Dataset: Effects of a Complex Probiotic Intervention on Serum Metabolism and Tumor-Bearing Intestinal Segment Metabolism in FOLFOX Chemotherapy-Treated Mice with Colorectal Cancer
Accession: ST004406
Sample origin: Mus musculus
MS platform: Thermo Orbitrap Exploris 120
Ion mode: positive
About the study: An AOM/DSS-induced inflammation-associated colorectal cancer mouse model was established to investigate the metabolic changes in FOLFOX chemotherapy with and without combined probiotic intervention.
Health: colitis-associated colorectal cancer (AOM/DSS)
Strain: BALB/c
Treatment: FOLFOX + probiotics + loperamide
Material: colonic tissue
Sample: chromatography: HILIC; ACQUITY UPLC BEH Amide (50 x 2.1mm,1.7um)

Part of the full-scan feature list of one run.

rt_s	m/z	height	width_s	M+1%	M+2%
276	1079.472	3.5e5	4	-	-
276	273.174	2.4e5	4	-	-
277	929.489	2.4e6	3	89	-
277	286.087	1.7e6	10	11	-
277	754.911	1.2e6	3	-	-
277	637.311	1.1e6	2	133	-
277	347.074	9.1e5	7	-	-
277	86.096	6.2e5	11	-	-
277	1114.174	4.1e5	4	-	-
277	796.225	3.2e5	5	-	-
277	394.086	2.8e5	3	-	-
277	992.674	2.4e5	5	-	-
278	325.092	1.0e6	7	-	-
278	125.000	8.2e5	8	-	-
278	525.292	7.8e5	3	-	-
278	907.970	6.6e5	3	-	-
278	908.221	6.2e5	3	-	-
278	366.053	5.2e5	7	-	-
278	348.680	4.9e5	3	-	-
278	1010.010	2.8e5	4	97	-
278	908.469	2.7e5	5	-	-
278	1114.319	2.5e5	5	-	-
278	720.363	1.2e6	3	100	-
278	204.147	1.1e6	19	-	-
278	487.099	6.4e5	6	-	-
278	98.985	5.5e5	7	-	-
278	882.601	4.8e5	9	-	-
278	389.120	4.6e5	5	-	-
278	882.379	3.2e5	8	-	-
278	916.499	2.2e5	8	-	-
278	585.073	2.2e5	6	-	-
279	185.071	2.5e6	8	-	-
279	222.029	1.8e6	9	-	-
279	342.016	9.4e5	9	-	-
279	158.128	7.3e5	17	-	-
279	304.032	6.3e5	9	-	-
279	902.764	6.2e5	3	-	-
279	560.286	5.3e5	3	-	-
279	440.243	4.7e5	5	-	-
279	876.446	4.7e5	3	-	-
